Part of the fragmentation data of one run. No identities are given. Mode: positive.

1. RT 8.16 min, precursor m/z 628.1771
(163.014,4) (422.995,22) (461.144,2) (499.023,6) (525.076,3) (555.088,61) (581.135,3) (611.149,100)

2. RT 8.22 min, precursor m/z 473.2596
(265.165,19) (338.185,28) (396.021,19) (397.400,27) (409.263,25) (410.446,41) (413.126,91) (414.141,20) (429.357,47) (437.002,48)
(455.094,100) (455.809,25) (464.201,61) (465.471,25)

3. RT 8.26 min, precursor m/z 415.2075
(119.055,100) (126.955,8) (133.040,6) (151.086,2) (247.117,5) (277.062,7) (279.091,7) (295.086,35) (355.199,2) (397.173,16)
(398.225,4)

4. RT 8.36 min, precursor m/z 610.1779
(149.043,19) (167.053,4) (221.082,32) (225.038,2) (239.092,14) (266.996,7) (281.048,19) (285.006,30) (299.058,24) (344.973,4)
(355.066,100) (400.979,12) (415.031,9) (418.991,6)

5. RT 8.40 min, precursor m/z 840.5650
(207.966,26) (341.399,3) (580.843,3) (633.671,18) (637.575,5) (653.568,6) (655.615,100) (738.874,5) (742.747,9) (751.242,4)
(753.713,34) (781.831,5) (805.208,4) (822.563,8)

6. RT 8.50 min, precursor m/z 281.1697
(119.117,4) (147.124,5) (149.196,5) (159.200,4) (181.183,4) (183.110,4) (203.057,5) (207.236,7) (235.161,12) (239.285,5)
(245.171,14) (249.281,6) (253.238,4) (263.212,100)

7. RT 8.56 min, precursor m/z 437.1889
(210.935,15) (303.243,5) (322.956,57) (324.932,100) (326.959,15) (350.161,6) (352.063,8) (377.093,16) (391.315,6) (392.275,11)
(393.162,6) (395.163,6) (419.240,39) (420.137,12)

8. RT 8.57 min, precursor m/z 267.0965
(95.084,3) (98.983,4) (109.100,2) (120.981,3) (138.991,8) (179.033,10) (209.912,9) (224.976,54) (227.922,100) (237.918,30)

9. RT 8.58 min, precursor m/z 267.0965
(165.127,4) (169.068,6) (179.061,4) (191.055,6) (207.048,6) (209.180,10) (211.096,14) (221.183,13) (225.185,5) (231.119,17)
(235.086,4) (239.057,11) (249.183,100) (250.112,5)

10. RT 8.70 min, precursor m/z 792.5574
(509.281,4) (584.159,4) (606.688,27) (607.613,100) (643.894,10) (694.646,4) (705.523,28) (707.007,7) (731.940,5) (749.727,3)
(762.456,4) (763.549,3) (774.561,17) (775.593,11)

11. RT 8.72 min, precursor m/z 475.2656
(154.188,17) (174.093,19) (365.110,23) (390.146,18) (415.100,30) (416.058,24) (417.169,39) (430.904,31) (431.841,20) (433.047,22)
(439.175,26) (457.135,100) (458.221,60) (466.263,23)

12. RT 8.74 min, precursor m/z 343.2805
(105.042,27) (119.004,7) (221.039,32) (223.026,100) (225.131,6) (231.148,26) (240.231,90) (243.141,17) (249.064,5) (283.043,5)
(299.182,5) (302.920,7) (307.178,5) (325.089,50)

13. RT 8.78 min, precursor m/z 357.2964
(114.972,39) (133.007,16) (227.089,24) (245.111,100) (297.021,5) (321.284,2) (325.225,2) (339.249,18) (340.199,6) (341.021,19)

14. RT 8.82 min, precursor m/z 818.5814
(535.602,2) (549.350,3) (615.632,2) (631.883,6) (633.653,100) (651.527,2) (729.438,9) (731.562,18) (758.627,3) (765.343,4)
(774.495,4) (783.463,32) (800.362,9) (801.302,5)

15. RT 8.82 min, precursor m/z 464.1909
(98.983,22) (136.030,14) (148.094,19) (155.943,20) (171.136,100) (362.985,17) (390.690,17) (391.097,17) (447.162,30)

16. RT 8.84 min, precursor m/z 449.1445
(109.076,5) (138.991,5) (260.989,16) (318.852,10) (320.850,11) (336.041,6) (337.019,54) (358.895,7) (360.891,11) (369.741,4)
(392.106,31) (393.110,100) (409.782,26) (419.783,4)

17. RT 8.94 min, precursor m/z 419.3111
(127.029,60) (148.973,18) (275.061,100) (293.129,53) (337.060,4) (345.166,2) (356.025,3) (359.014,4) (374.949,3) (383.210,5)
(384.203,6) (391.986,3) (401.230,13) (402.180,8)

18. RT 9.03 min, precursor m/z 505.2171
(333.206,22) (359.765,26) (365.167,27) (444.848,42) (447.102,19) (449.004,36) (460.361,46) (463.324,44) (469.160,29) (470.021,26)
(486.686,25) (487.428,92) (488.502,100) (496.545,42)

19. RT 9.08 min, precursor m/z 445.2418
(262.064,6) (297.066,5) (353.304,4) (358.003,6) (362.990,4) (371.044,3) (384.254,7) (384.952,13) (387.073,3) (409.345,4)
(427.284,15) (428.229,9) (429.098,100) (436.814,11)

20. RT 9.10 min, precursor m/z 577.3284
(185.061,6) (239.272,2) (265.237,4) (415.236,100) (416.302,21) (493.119,4) (519.225,11) (542.071,3) (546.201,3) (559.310,7)
(560.179,8) (566.641,5) (568.683,2) (569.376,5)

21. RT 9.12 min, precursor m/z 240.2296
(105.140,7) (111.100,6) (133.133,15) (145.077,14) (181.147,35) (195.129,16) (196.064,16) (197.135,26) (204.229,8) (205.142,11)
(212.166,12) (222.136,100) (223.077,8) (224.033,7)

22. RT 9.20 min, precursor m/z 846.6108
(295.236,2) (562.217,3) (564.204,15) (566.349,2) (582.355,2) (603.541,2) (605.676,6) (659.842,6) (661.677,100) (662.698,4)
(748.695,3) (759.611,13) (789.327,3) (828.583,5)

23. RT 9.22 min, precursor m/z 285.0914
(99.046,6) (155.163,6) (207.263,5) (225.120,22) (227.155,11) (239.175,40) (243.136,23) (243.979,8) (249.084,15) (253.164,5)
(257.111,15) (267.157,100) (268.272,16) (269.093,4)

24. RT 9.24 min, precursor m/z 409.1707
(169.883,7) (287.146,6) (311.170,14) (333.280,7) (349.014,18) (351.356,14) (359.332,8) (363.449,10) (364.314,8) (365.751,13)
(377.168,18) (391.264,100) (392.248,26) (400.250,7)

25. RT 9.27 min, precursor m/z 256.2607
(158.110,3) (166.100,3) (192.209,5) (194.121,3) (198.077,3) (203.261,10) (212.193,3) (213.978,6) (220.178,20) (221.153,23)
(228.220,5) (237.164,3) (238.199,40) (239.164,100)

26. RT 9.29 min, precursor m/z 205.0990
(109.129,8) (135.093,10) (141.083,6) (146.923,13) (149.050,37) (161.106,4) (163.951,16) (177.067,41) (187.103,100) (199.171,9)

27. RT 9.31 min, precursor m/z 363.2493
(99.080,36) (149.008,24) (167.027,2) (241.303,2) (247.019,100) (248.162,2) (263.188,4) (265.190,31) (303.022,11) (314.347,2)
(336.181,2) (345.156,22) (346.227,3)

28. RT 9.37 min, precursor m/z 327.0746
(105.055,28) (175.077,7) (177.172,5) (205.101,23) (206.141,12) (207.174,38) (221.209,6) (223.052,21) (249.206,5) (250.970,100)
(253.185,10) (267.121,18) (281.218,7) (309.111,34)

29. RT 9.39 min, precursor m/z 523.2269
(383.134,3) (424.301,3) (438.525,9) (439.431,3) (449.183,3) (463.042,15) (465.105,27) (467.073,3) (475.981,7) (478.043,5)
(479.572,3) (504.051,6) (505.136,100) (506.165,20)

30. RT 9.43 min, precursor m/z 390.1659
(325.188,22) (329.150,9) (330.136,3) (333.052,5) (334.179,12) (334.986,3) (346.090,4) (348.696,2) (354.031,4) (372.165,100)
(373.248,20)

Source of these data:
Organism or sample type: Homo sapiens
Instrument: LTQ Orbitrap Velos
Preparation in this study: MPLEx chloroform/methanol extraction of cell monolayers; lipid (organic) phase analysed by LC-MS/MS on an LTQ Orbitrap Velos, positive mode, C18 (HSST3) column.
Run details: method: lipidomics LC-MS/MS, positive mode, C18 column, LTQ Orbitrap Velos; treatment: pandemic H1N1 influenza virus (Cal04); material: cultured lung cells, lipid extract; time: 12 h; strain: Calu-3; extract: MPLEx chloroform/methanol, organic phase (lipids)
Title: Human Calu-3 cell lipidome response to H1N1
